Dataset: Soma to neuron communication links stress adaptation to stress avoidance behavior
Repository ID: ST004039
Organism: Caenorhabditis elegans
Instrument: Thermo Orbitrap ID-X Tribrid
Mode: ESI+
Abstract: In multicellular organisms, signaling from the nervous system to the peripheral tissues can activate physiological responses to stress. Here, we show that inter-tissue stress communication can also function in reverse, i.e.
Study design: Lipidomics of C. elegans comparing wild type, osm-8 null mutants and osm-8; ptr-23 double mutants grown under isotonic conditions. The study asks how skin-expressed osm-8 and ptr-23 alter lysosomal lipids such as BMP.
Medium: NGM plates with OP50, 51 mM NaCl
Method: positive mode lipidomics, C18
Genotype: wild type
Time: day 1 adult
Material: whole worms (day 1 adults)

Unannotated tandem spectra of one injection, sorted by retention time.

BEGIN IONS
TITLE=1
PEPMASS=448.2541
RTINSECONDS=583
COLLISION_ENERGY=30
71.4010 100
93.7223 89
128.9130 85
130.4756 91
208.6061 80
226.4478 96
429.4046 100
END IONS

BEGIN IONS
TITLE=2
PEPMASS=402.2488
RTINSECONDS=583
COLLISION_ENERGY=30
53.7717 83
68.7886 93
84.0451 90
91.7362 94
101.5187 100
107.9273 94
122.8971 97
131.2844 87
END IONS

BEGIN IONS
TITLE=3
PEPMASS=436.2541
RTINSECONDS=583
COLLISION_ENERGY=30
97.0650 96
258.7750 93
260.7463 90
310.8143 100
END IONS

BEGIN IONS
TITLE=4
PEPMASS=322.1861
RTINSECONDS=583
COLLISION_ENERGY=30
62.0418 100
72.1551 92
96.8609 99
128.4277 91
129.6951 93
END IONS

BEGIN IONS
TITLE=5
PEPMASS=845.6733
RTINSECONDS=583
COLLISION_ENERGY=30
184.0739 100
280.0130 66
393.5913 73
471.0028 79
END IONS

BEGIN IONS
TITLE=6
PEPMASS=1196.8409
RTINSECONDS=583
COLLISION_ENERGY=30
146.9827 21
184.0730 100
204.1145 15
211.1971 14
699.5181 15
1192.2526 16
END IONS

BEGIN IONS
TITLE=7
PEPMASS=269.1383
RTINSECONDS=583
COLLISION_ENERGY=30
91.9106 63
172.1937 100
223.8661 63
254.0307 65
END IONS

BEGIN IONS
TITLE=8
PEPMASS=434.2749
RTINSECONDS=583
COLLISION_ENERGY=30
50.7664 84
56.7247 92
72.9513 91
103.3818 92
200.0806 99
212.5926 100
303.9180 99
END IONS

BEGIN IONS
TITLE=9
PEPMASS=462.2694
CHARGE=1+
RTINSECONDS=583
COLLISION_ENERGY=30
64.9952 98
231.2489 86
313.2901 91
378.3951 100
END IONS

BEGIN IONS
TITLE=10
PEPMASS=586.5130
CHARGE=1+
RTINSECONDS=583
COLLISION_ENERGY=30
104.0323 49
113.0602 100
433.3403 58
468.3526 65
END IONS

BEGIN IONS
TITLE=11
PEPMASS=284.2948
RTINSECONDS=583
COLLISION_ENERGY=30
53.3238 38
81.5858 37
103.4036 48
117.6158 43
284.2953 100
END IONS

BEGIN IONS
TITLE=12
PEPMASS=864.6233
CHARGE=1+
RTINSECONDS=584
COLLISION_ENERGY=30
101.0958 4
184.0730 100
184.0930 7
311.7127 5
311.8415 4
448.2256 5
806.5703 7
END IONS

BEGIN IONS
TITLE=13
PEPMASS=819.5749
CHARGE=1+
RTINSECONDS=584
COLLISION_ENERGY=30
86.0965 4
125.0001 3
146.9822 2
170.0577 3
184.0732 100
185.0773 4
650.5316 6
END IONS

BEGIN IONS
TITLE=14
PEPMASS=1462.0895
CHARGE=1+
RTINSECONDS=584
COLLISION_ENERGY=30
184.0428 2
184.0732 100
718.5374 5
744.5565 5
1097.5468 2
END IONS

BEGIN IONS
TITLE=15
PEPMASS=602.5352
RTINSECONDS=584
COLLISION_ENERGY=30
72.2858 97
76.6559 92
86.4814 89
393.4839 100
END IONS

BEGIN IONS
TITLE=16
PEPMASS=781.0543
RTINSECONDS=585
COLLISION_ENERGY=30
86.0962 3
184.0732 100
185.0765 4
611.5047 3
END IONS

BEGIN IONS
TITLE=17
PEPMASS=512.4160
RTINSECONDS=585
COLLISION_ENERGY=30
89.0596 93
133.0858 100
323.6635 44
443.3749 48
END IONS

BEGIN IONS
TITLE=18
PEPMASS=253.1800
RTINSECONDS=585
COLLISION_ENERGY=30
55.3465 87
56.3516 90
95.1488 91
98.2793 92
110.4014 92
210.5280 100
END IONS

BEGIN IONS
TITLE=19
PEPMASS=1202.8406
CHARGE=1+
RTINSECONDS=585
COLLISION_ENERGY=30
142.0541 14
184.0729 100
402.9525 16
622.4963 15
1051.1178 19
END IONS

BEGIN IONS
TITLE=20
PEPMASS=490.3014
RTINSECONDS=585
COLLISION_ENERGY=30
71.6570 79
126.2377 85
132.6893 100
211.3685 78
321.1286 91
END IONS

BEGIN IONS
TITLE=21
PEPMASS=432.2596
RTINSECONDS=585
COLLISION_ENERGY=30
59.8907 88
61.0650 79
88.1122 90
106.9837 82
110.9896 91
320.9702 86
321.9706 81
355.1555 100
END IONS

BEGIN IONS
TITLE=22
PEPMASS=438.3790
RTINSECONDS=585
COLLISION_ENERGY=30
74.3727 75
93.4415 94
149.2455 100
170.2582 80
243.1409 75
431.7212 80
END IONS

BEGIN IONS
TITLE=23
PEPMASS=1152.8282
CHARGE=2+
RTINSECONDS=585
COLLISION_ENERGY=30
171.1873 22
184.0733 100
278.4815 23
325.7350 23
415.7966 21
523.5789 22
707.3102 25
907.5485 22
1551.3063 23
1946.6573 26
END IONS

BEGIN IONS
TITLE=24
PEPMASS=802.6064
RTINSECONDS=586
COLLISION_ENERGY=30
86.0967 3
123.1392 3
148.9535 3
184.0732 100
210.8238 3
380.2079 3
744.5524 5
END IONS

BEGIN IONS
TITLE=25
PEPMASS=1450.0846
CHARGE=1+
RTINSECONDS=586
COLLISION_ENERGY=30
184.0732 100
185.0771 8
217.0499 2
224.1977 3
706.5273 3
707.5399 3
744.5616 4
745.5670 3
821.6768 3
913.0948 3
1439.6918 3
END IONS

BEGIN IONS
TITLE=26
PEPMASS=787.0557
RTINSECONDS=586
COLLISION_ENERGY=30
184.0730 100
185.0770 35
186.0774 35
187.0809 9
197.1804 4
570.5482 10
571.5476 5
596.2115 4
END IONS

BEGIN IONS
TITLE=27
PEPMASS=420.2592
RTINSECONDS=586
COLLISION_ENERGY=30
53.3718 100
54.9967 93
64.2942 90
121.2196 99
163.2187 100
END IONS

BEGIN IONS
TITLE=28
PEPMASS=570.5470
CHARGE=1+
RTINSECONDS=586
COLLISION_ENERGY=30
70.0336 63
83.0856 100
89.0595 84
172.9321 76
195.8586 74
207.0202 70
226.2241 76
END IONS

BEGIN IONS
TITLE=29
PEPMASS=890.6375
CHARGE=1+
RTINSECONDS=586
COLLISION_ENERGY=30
184.0733 100
330.2270 5
505.0709 4
664.8206 4
END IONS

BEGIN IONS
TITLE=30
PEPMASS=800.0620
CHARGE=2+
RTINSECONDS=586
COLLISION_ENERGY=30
184.0730 100
185.0774 9
224.7664 6
279.5795 6
285.6045 8
285.6415 5
299.5202 6
316.5158 6
334.7125 8
441.7029 6
601.5093 8
633.4858 7
1014.0587 7
END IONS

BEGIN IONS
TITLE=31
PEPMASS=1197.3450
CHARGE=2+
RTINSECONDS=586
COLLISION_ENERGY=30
184.0736 100
198.6211 15
336.6457 17
948.8900 16
1340.3617 19
END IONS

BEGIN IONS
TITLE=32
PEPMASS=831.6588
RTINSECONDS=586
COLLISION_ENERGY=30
184.0734 100
END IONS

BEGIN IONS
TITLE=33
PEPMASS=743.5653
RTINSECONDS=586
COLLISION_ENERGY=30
86.0962 2
184.0734 100
END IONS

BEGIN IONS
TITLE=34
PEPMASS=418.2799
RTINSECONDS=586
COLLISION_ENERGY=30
98.0158 100
126.9708 84
163.9408 84
383.2046 79
END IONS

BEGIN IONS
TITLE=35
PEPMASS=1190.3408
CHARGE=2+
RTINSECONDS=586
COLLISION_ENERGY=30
184.0729 100
236.2371 14
523.5262 16
621.4868 17
1707.6840 17
2307.7590 17
END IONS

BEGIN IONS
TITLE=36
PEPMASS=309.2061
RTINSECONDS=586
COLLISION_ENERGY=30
100.2838 87
239.9069 100
END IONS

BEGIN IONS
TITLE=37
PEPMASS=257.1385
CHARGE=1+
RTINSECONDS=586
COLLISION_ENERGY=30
58.7352 95
62.1680 100
67.4486 91
86.5432 95
224.3863 98
END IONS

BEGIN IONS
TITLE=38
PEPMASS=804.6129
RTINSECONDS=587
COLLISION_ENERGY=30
86.0963 25
95.0855 2
97.1011 2
135.1177 2
146.9817 100
184.0732 18
463.2212 3
599.5028 24
600.5081 2
621.4855 88
622.4906 12
745.4773 34
746.4785 6
END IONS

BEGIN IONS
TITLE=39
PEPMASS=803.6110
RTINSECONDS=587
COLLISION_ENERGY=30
86.0964 28
109.1010 4
146.9816 90
184.0732 49
185.0764 5
234.0151 4
302.8119 4
463.2218 5
599.5040 25
621.4859 100
745.4767 34
END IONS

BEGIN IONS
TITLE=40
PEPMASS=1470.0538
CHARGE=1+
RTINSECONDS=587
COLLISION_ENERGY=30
184.0732 100
185.0771 7
406.9362 6
493.5005 5
524.3575 5
741.3320 6
846.4943 6
870.7739 5
1355.6932 6
END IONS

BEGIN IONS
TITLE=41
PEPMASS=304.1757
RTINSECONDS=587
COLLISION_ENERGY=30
52.1723 100
54.6940 86
76.8334 98
89.4432 96
94.4905 86
98.0615 90
99.0429 93
105.2076 87
END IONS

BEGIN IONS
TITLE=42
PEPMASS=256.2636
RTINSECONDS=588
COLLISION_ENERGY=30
85.1627 19
110.6226 20
256.2635 100
END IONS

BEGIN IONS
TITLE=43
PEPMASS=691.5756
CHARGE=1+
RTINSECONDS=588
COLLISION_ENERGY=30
184.0731 100
251.8225 8
358.7160 8
387.7647 8
END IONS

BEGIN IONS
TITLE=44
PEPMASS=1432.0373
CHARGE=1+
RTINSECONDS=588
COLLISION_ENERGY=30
184.0736 100
202.7023 12
209.1042 13
238.3844 12
343.0808 12
END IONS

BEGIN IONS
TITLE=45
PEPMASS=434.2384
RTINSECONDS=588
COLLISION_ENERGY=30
88.1118 100
105.0843 76
END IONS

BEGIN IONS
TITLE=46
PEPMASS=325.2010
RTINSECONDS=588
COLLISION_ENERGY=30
89.1956 100
92.4097 88
124.1625 86
137.6307 92
218.5708 97
END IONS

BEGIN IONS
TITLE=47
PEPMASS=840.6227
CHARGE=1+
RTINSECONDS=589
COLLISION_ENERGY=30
184.0732 100
782.5766 5
END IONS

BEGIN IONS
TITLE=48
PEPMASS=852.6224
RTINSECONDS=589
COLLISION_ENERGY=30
147.8350 5
184.0733 100
225.8375 5
308.9414 5
END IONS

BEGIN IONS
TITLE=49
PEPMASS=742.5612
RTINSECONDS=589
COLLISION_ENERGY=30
119.9623 20
146.9817 52
170.0584 37
184.0737 100
408.4282 23
559.4672 30
573.4875 66
574.4905 25
END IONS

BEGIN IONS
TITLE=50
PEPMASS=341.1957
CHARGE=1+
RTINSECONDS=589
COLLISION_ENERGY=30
53.7442 70
72.3913 100
88.8269 81
102.2644 90
END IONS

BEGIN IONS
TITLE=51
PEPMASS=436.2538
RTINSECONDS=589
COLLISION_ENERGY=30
52.1166 54
52.4534 47
67.2907 46
70.8159 52
84.5983 48
107.0059 54
137.7181 56
149.0233 100
227.4610 69
228.3120 64
264.8266 51
END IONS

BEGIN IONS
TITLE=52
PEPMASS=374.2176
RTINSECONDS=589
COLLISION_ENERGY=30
57.8494 98
66.6153 90
68.4967 84
72.1502 89
74.9949 88
76.7623 77
88.6098 92
108.1703 95
128.2374 96
131.6025 94
168.1656 91
241.5209 100
253.1316 91
END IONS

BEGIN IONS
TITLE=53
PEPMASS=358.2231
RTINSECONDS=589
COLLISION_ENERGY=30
63.0381 91
63.0604 92
88.1121 100
91.9988 96
129.9328 86
END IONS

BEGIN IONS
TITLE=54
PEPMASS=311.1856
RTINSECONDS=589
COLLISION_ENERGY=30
57.2585 100
96.5207 84
238.1363 89
296.7486 97
END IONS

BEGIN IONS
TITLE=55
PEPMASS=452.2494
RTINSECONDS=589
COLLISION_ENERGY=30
51.5574 100
52.4863 78
59.2820 84
99.4014 88
117.8334 76
123.2438 88
133.0856 95
149.8127 91
END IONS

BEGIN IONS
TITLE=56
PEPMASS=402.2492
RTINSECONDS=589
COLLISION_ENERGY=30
59.5048 88
70.4164 80
78.2397 78
112.2442 73
118.7947 94
210.7056 100
210.7318 91
391.1491 82
END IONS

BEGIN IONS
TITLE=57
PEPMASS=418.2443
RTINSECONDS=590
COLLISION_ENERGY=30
88.1118 100
240.8965 84
240.9950 76
398.0919 80
403.7899 78
407.0251 83
END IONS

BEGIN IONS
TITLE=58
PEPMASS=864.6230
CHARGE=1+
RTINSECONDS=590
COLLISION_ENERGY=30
99.9309 5
184.0731 100
322.2618 5
446.1253 5
667.4207 5
END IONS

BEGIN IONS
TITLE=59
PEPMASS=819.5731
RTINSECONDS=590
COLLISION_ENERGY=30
86.0964 5
184.0732 100
185.0763 2
END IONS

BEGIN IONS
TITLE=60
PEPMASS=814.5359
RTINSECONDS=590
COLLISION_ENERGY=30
184.0739 100
192.0399 46
295.3253 27
340.2695 24
362.9854 22
645.4976 27
814.5430 85
END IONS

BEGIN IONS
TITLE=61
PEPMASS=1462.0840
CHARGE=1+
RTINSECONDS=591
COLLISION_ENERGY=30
158.9569 3
184.0731 100
188.0514 4
718.5334 6
744.5589 4
END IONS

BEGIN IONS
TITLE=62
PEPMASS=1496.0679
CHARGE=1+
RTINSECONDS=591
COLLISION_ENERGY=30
184.0731 100
245.2318 4
427.0089 3
486.8404 5
782.5687 6
END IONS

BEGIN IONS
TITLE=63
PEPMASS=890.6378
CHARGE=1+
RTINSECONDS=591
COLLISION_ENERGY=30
184.0734 100
185.0774 19
225.1178 8
346.0411 10
433.2013 8
450.7528 9
749.1461 9
END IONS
